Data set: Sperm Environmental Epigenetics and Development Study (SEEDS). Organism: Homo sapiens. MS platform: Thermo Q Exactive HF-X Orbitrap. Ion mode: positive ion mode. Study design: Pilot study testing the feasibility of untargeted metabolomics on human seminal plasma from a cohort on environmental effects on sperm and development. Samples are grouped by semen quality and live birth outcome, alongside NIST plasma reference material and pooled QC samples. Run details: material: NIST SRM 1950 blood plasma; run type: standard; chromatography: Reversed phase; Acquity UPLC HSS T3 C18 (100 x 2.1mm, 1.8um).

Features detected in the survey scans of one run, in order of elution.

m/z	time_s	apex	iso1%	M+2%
179.1068	706	4.5e6	-	-
241.1410	706	1.1e6	-	-
248.9374	706	2.5e5	-	-
235.1306	707	2.3e6	-	-
277.1411	707	1.3e6	-	-
225.1464	707	4.3e5	-	-
157.0023	707	3.0e5	-	-
267.1567	709	3.4e6	-	-
227.1643	709	1.6e6	-	-
195.1379	709	6.0e5	-	-
248.0342	710	3.6e5	-	-
88.9532	710	2.6e5	-	-
127.1120	710	2.0e5	-	-
122.9750	712	7.1e6	-	-
211.1306	712	1.9e6	-	-
237.1461	712	1.8e6	-	-
145.0497	712	5.3e5	-	-
92.0424	712	2.5e5	-	-
215.1643	712	2.5e5	-	-
243.1956	713	1.0e7	-	-
95.0856	713	7.8e6	-	-
175.1483	713	5.9e6	-	-
193.1589	713	5.6e6	-	-
109.1014	713	5.5e6	-	-
312.1482	713	5.3e6	-	-
211.1694	713	5.1e6	-	-
268.1883	713	3.6e6	-	-
81.0700	713	2.0e6	-	-
328.1206	713	1.5e6	-	-
91.0543	713	1.4e6	-	-
165.1640	713	1.4e6	-	-
183.1745	713	1.4e6	-	-
123.1170	713	1.4e6	-	-
133.1014	713	8.7e5	-	-
229.1800	713	8.3e5	-	-
93.0700	713	6.3e5	-	-
94.0415	713	5.9e5	-	-
105.0700	713	5.8e5	-	-
151.1119	713	4.0e5	-	-
141.0910	713	2.9e5	-	-
